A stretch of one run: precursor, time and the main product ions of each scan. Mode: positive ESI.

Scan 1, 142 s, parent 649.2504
| m/z | rel. int. |
|---|---|
| 231.056 | 12 |
| 255.108 | 4 |
| 287.183 | 3 |
| 299.125 | 100 |
| 301.060 | 23 |
| 319.069 | 10 |
| 326.099 | 4 |
| 331.071 | 16 |
| 343.166 | 6 |
| 349.152 | 4 |
| 361.061 | 3 |
| 383.122 | 5 |
| 399.114 | 3 |
| 410.099 | 4 |
| 427.120 | 16 |
| 428.103 | 17 |
| 429.125 | 6 |
| 445.128 | 8 |
| 471.155 | 7 |
| 472.129 | 5 |
| 531.184 | 37 |
| 532.148 | 5 |
| 549.168 | 28 |
| 605.189 | 13 |
| 613.217 | 4 |
| 617.229 | 5 |
| 631.214 | 35 |
| 632.202 | 15 |

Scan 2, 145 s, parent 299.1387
| m/z | rel. int. |
|---|---|
| 241.144 | 8 |
| 254.176 | 2 |
| 282.264 | 7 |
| 283.095 | 100 |

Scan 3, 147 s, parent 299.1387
| m/z | rel. int. |
|---|---|
| 82.956 | 9 |
| 129.024 | 7 |
| 134.991 | 7 |
| 137.076 | 13 |
| 171.119 | 11 |
| 197.123 | 11 |
| 199.157 | 38 |
| 210.173 | 7 |
| 211.145 | 21 |
| 215.192 | 7 |
| 217.009 | 87 |
| 224.020 | 7 |
| 225.137 | 9 |
| 225.830 | 7 |
| 235.250 | 7 |
| 239.138 | 29 |
| 253.126 | 21 |
| 255.274 | 6 |
| 256.154 | 10 |
| 257.144 | 7 |
| 258.088 | 7 |
| 262.967 | 16 |
| 264.052 | 7 |
| 267.179 | 17 |
| 271.101 | 25 |
| 281.194 | 100 |
| 282.257 | 11 |
| 291.186 | 10 |

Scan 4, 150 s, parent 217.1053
| m/z | rel. int. |
|---|---|
| 111.106 | 9 |
| 129.027 | 10 |
| 135.056 | 3 |
| 155.084 | 100 |
| 157.094 | 7 |
| 173.055 | 80 |
| 189.119 | 3 |
| 199.055 | 99 |

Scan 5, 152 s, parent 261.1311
| m/z | rel. int. |
|---|---|
| 119.123 | 14 |
| 127.101 | 5 |
| 128.848 | 4 |
| 147.990 | 8 |
| 155.112 | 26 |
| 161.142 | 4 |
| 162.930 | 13 |
| 170.042 | 5 |
| 172.877 | 11 |
| 177.124 | 10 |
| 178.119 | 10 |
| 179.082 | 56 |
| 183.204 | 5 |
| 186.112 | 5 |
| 197.156 | 44 |
| 199.019 | 4 |
| 201.044 | 33 |
| 205.092 | 8 |
| 212.182 | 10 |
| 215.119 | 19 |
| 217.166 | 27 |
| 219.157 | 21 |
| 228.035 | 16 |
| 229.139 | 43 |
| 231.068 | 5 |
| 233.047 | 7 |
| 242.202 | 41 |
| 243.179 | 100 |

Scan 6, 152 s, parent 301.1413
| m/z | rel. int. |
|---|---|
| 245.079 | 2 |
| 301.144 | 100 |

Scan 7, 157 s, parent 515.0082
| m/z | rel. int. |
|---|---|
| 104.992 | 33 |
| 186.995 | 100 |
| 268.999 | 50 |

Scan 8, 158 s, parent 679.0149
| m/z | rel. int. |
|---|---|
| 104.992 | 12 |
| 186.995 | 48 |
| 268.998 | 100 |

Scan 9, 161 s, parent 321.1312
| m/z | rel. int. |
|---|---|
| 98.966 | 3 |
| 153.063 | 5 |
| 156.938 | 3 |
| 185.138 | 3 |
| 187.056 | 17 |
| 191.020 | 3 |
| 195.199 | 4 |
| 219.070 | 6 |
| 223.116 | 4 |
| 231.077 | 3 |
| 233.031 | 25 |
| 237.051 | 4 |
| 238.992 | 37 |
| 247.108 | 3 |
| 256.083 | 4 |
| 259.193 | 3 |
| 260.232 | 3 |
| 261.100 | 25 |
| 262.146 | 5 |
| 263.149 | 8 |
| 264.081 | 4 |
| 265.122 | 6 |
| 275.070 | 9 |
| 277.158 | 100 |
| 289.226 | 8 |
| 293.097 | 4 |
| 302.214 | 15 |
| 303.237 | 25 |

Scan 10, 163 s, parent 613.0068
| m/z | rel. int. |
|---|---|
| 206.007 | 6 |
| 295.158 | 5 |
| 325.184 | 13 |
| 327.165 | 16 |
| 341.213 | 5 |
| 356.075 | 10 |
| 356.994 | 5 |
| 358.094 | 6 |
| 369.293 | 5 |
| 385.251 | 8 |
| 409.319 | 7 |
| 411.137 | 5 |
| 449.071 | 14 |
| 470.435 | 5 |
| 478.290 | 6 |
| 513.390 | 6 |
| 514.814 | 12 |
| 531.032 | 38 |
| 544.895 | 6 |
| 553.360 | 11 |
| 554.911 | 66 |
| 568.964 | 56 |
| 570.003 | 5 |
| 574.988 | 7 |
| 581.272 | 100 |
| 595.211 | 40 |
| 596.321 | 7 |
| 603.258 | 5 |

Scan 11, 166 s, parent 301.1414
| m/z | rel. int. |
|---|---|
| 85.100 | 5 |
| 130.006 | 2 |
| 139.070 | 9 |
| 157.158 | 5 |
| 159.153 | 4 |
| 171.075 | 2 |
| 183.103 | 9 |
| 203.176 | 26 |
| 212.216 | 2 |
| 213.143 | 2 |
| 217.151 | 6 |
| 221.180 | 3 |
| 226.949 | 3 |
| 229.141 | 2 |
| 241.096 | 54 |
| 242.200 | 9 |
| 244.164 | 4 |
| 245.128 | 18 |
| 255.051 | 41 |
| 257.120 | 28 |
| 265.961 | 2 |
| 269.280 | 5 |
| 272.075 | 3 |
| 273.194 | 3 |
| 283.082 | 100 |
| 284.112 | 42 |

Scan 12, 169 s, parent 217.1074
| m/z | rel. int. |
|---|---|
| 111.075 | 11 |
| 129.039 | 9 |
| 155.088 | 93 |
| 173.084 | 97 |
| 199.087 | 100 |

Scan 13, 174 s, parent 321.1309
| m/z | rel. int. |
|---|---|
| 89.101 | 5 |
| 122.116 | 20 |
| 123.097 | 4 |
| 133.090 | 4 |
| 168.217 | 4 |
| 177.126 | 5 |
| 187.084 | 12 |
| 195.118 | 30 |
| 211.050 | 7 |
| 215.097 | 9 |
| 223.116 | 5 |
| 238.973 | 7 |
| 250.126 | 4 |
| 253.123 | 5 |
| 259.225 | 10 |
| 261.100 | 28 |
| 263.147 | 5 |
| 265.114 | 8 |
| 272.322 | 17 |
| 274.129 | 7 |
| 275.302 | 10 |
| 277.139 | 38 |
| 285.191 | 10 |
| 288.040 | 8 |
| 289.169 | 15 |
| 302.254 | 25 |
| 303.243 | 100 |
| 304.132 | 16 |

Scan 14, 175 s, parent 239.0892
| m/z | rel. int. |
|---|---|
| 133.148 | 32 |
| 137.138 | 7 |
| 147.086 | 4 |
| 152.005 | 2 |
| 153.098 | 2 |
| 165.206 | 7 |
| 175.133 | 2 |
| 177.156 | 14 |
| 179.193 | 5 |
| 181.147 | 6 |
| 182.014 | 3 |
| 183.148 | 2 |
| 193.229 | 9 |
| 195.120 | 6 |
| 196.042 | 2 |
| 197.106 | 2 |
| 203.240 | 9 |
| 207.777 | 5 |
| 220.093 | 5 |
| 221.116 | 100 |

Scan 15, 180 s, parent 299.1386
| m/z | rel. int. |
|---|---|
| 85.111 | 4 |
| 117.020 | 4 |
| 135.141 | 6 |
| 153.125 | 10 |
| 165.174 | 7 |
| 199.132 | 17 |
| 207.257 | 4 |
| 210.209 | 26 |
| 211.271 | 11 |
| 213.129 | 7 |
| 219.202 | 5 |
| 224.127 | 6 |
| 233.262 | 8 |
| 239.256 | 14 |
| 240.157 | 10 |
| 241.137 | 9 |
| 243.182 | 14 |
| 248.961 | 8 |
| 250.173 | 5 |
| 253.126 | 33 |
| 254.113 | 5 |
| 255.195 | 5 |
| 257.168 | 7 |
| 263.159 | 8 |
| 271.208 | 32 |
| 281.141 | 100 |
| 282.218 | 18 |
| 291.164 | 6 |

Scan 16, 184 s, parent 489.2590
| m/z | rel. int. |
|---|---|
| 255.198 | 7 |
| 297.153 | 10 |
| 313.374 | 7 |
| 317.029 | 7 |
| 327.394 | 20 |
| 341.357 | 7 |
| 353.110 | 9 |
| 369.192 | 16 |
| 371.029 | 7 |
| 385.043 | 8 |
| 391.072 | 10 |
| 398.447 | 7 |
| 404.163 | 12 |
| 405.173 | 7 |
| 415.134 | 15 |
| 425.673 | 8 |
| 427.486 | 12 |
| 429.097 | 40 |
| 430.313 | 14 |
| 431.059 | 13 |
| 432.138 | 7 |
| 445.015 | 18 |
| 453.306 | 85 |
| 457.242 | 14 |
| 470.234 | 27 |
| 471.234 | 100 |
| 472.173 | 25 |
| 480.794 | 9 |

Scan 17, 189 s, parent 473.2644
| m/z | rel. int. |
|---|---|
| 175.121 | 7 |
| 181.065 | 11 |
| 211.175 | 8 |
| 257.255 | 13 |
| 311.306 | 17 |
| 312.248 | 7 |
| 331.184 | 7 |
| 349.384 | 13 |
| 355.259 | 7 |
| 374.973 | 9 |
| 383.140 | 12 |
| 385.099 | 9 |
| 391.052 | 32 |
| 395.338 | 22 |
| 399.270 | 8 |
| 409.322 | 9 |
| 413.018 | 46 |
| 413.727 | 7 |
| 415.183 | 39 |
| 417.261 | 7 |
| 427.267 | 13 |
| 429.104 | 13 |
| 430.876 | 8 |
| 437.135 | 29 |
| 441.271 | 16 |
| 454.264 | 26 |
| 455.125 | 100 |
| 456.299 | 9 |

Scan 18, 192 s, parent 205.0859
| m/z | rel. int. |
|---|---|
| 100.856 | 7 |
| 122.912 | 7 |
| 135.079 | 7 |
| 145.099 | 8 |
| 163.112 | 18 |
| 164.920 | 37 |
| 177.092 | 11 |
| 178.959 | 15 |
| 187.084 | 6 |
| 187.112 | 10 |
| 188.072 | 12 |
| 195.095 | 6 |
| 205.088 | 100 |

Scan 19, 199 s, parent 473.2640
| m/z | rel. int. |
|---|---|
| 124.129 | 3 |
| 165.160 | 5 |
| 175.049 | 5 |
| 220.981 | 7 |
| 244.270 | 11 |
| 245.232 | 9 |
| 255.066 | 7 |
| 306.897 | 7 |
| 319.153 | 9 |
| 340.107 | 9 |
| 342.909 | 4 |
| 353.235 | 32 |
| 381.162 | 2 |
| 399.107 | 3 |
| 413.146 | 7 |
| 415.076 | 100 |
| 415.725 | 3 |
| 417.117 | 14 |
| 428.880 | 5 |
| 432.040 | 6 |
| 437.317 | 38 |
| 455.426 | 50 |
| 456.349 | 4 |
| 464.824 | 15 |

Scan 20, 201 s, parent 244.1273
| m/z | rel. int. |
|---|---|
| 168.058 | 2 |
| 169.061 | 4 |
| 170.055 | 100 |
| 188.065 | 41 |
| 244.128 | 33 |

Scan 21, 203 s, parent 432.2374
| m/z | rel. int. |
|---|---|
| 119.126 | 3 |
| 135.126 | 3 |
| 136.115 | 2 |
| 320.940 | 11 |
| 321.851 | 3 |
| 322.960 | 5 |
| 346.922 | 3 |
| 347.942 | 3 |
| 372.391 | 5 |
| 373.990 | 3 |
| 376.154 | 4 |
| 396.112 | 6 |
| 400.191 | 2 |
| 414.243 | 17 |
| 415.180 | 100 |

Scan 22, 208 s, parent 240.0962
| m/z | rel. int. |
|---|---|
| 125.065 | 4 |
| 141.115 | 19 |
| 154.175 | 7 |
| 164.099 | 4 |
| 167.140 | 36 |
| 168.081 | 100 |
| 169.068 | 70 |
| 169.978 | 19 |
| 180.110 | 7 |
| 181.117 | 12 |
| 182.035 | 4 |
| 182.979 | 15 |
| 184.122 | 33 |
| 186.221 | 3 |
| 194.002 | 5 |
| 195.005 | 22 |
| 197.196 | 3 |
| 198.126 | 20 |
| 207.093 | 2 |
| 212.094 | 5 |
| 213.123 | 3 |
| 221.196 | 42 |
| 222.117 | 54 |
| 223.154 | 26 |

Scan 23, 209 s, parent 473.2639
| m/z | rel. int. |
|---|---|
| 119.064 | 11 |
| 175.169 | 22 |
| 211.013 | 6 |
| 223.217 | 8 |
| 234.163 | 10 |
| 240.231 | 17 |
| 271.135 | 4 |
| 278.914 | 19 |
| 284.951 | 7 |
| 352.346 | 4 |
| 362.953 | 4 |
| 373.136 | 6 |
| 374.863 | 8 |
| 390.708 | 7 |
| 413.202 | 21 |
| 415.141 | 100 |
| 416.365 | 5 |
| 428.674 | 13 |
| 430.919 | 11 |
| 455.151 | 53 |
| 456.383 | 11 |

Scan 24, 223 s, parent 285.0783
| m/z | rel. int. |
|---|---|
| 95.101 | 3 |
| 111.123 | 4 |
| 169.132 | 5 |
| 180.812 | 6 |
| 187.144 | 3 |
| 187.803 | 4 |
| 191.038 | 4 |
| 193.221 | 3 |
| 195.178 | 3 |
| 198.113 | 3 |
| 203.181 | 6 |
| 211.175 | 9 |
| 212.983 | 8 |
| 223.239 | 4 |
| 224.985 | 22 |
| 226.228 | 3 |
| 227.074 | 6 |
| 229.140 | 11 |
| 239.244 | 23 |
| 240.936 | 10 |
| 243.165 | 31 |
| 249.102 | 12 |
| 251.145 | 4 |
| 253.057 | 11 |
| 257.159 | 7 |
| 266.269 | 10 |
| 267.144 | 100 |
| 268.174 | 3 |

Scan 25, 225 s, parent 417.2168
| m/z | rel. int. |
|---|---|
| 91.077 | 4 |
| 119.095 | 100 |
| 120.068 | 64 |
| 126.988 | 8 |
| 127.998 | 3 |
| 133.045 | 5 |
| 133.988 | 3 |
| 248.113 | 3 |
| 260.119 | 2 |
| 277.089 | 4 |
| 278.103 | 4 |
| 279.174 | 3 |
| 280.225 | 2 |
| 295.079 | 9 |
| 296.122 | 16 |
| 398.178 | 2 |

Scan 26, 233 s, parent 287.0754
| m/z | rel. int. |
|---|---|
| 177.067 | 3 |
| 180.071 | 2 |
| 201.013 | 100 |
| 202.078 | 20 |
| 268.172 | 4 |
| 269.292 | 5 |

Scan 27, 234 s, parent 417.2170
| m/z | rel. int. |
|---|---|
| 91.031 | 4 |
| 119.048 | 100 |
| 120.029 | 60 |
| 126.965 | 9 |
| 127.996 | 3 |
| 132.983 | 5 |
| 134.009 | 3 |
| 248.105 | 2 |
| 277.026 | 3 |
| 278.052 | 4 |
| 280.146 | 2 |
| 295.076 | 11 |
| 296.099 | 18 |

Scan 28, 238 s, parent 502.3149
| m/z | rel. int. |
|---|---|
| 119.077 | 6 |
| 280.318 | 6 |
| 281.266 | 4 |
| 295.073 | 2 |
| 415.191 | 100 |
| 416.073 | 9 |
| 417.313 | 4 |
| 425.303 | 2 |
| 467.441 | 2 |
| 484.415 | 8 |
| 485.341 | 20 |

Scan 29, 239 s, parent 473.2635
| m/z | rel. int. |
|---|---|
| 175.119 | 31 |
| 222.080 | 4 |
| 317.226 | 7 |
| 337.102 | 26 |
| 339.193 | 9 |
| 397.317 | 6 |
| 415.082 | 100 |
| 435.080 | 6 |
| 455.146 | 21 |

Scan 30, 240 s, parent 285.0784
| m/z | rel. int. |
|---|---|
| 113.124 | 3 |
| 127.172 | 2 |
| 167.044 | 3 |
| 187.116 | 2 |
| 189.092 | 3 |
| 201.053 | 4 |
| 211.185 | 3 |
| 223.085 | 3 |
| 227.112 | 2 |
| 229.081 | 2 |
| 239.133 | 7 |
| 253.165 | 11 |
| 257.295 | 4 |
| 267.125 | 100 |
| 267.867 | 3 |

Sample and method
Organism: Homo sapiens
Preparation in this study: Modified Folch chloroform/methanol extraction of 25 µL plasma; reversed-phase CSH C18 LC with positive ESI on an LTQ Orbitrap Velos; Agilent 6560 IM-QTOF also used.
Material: plasma
Extract: modified Folch chloroform/methanol
Method: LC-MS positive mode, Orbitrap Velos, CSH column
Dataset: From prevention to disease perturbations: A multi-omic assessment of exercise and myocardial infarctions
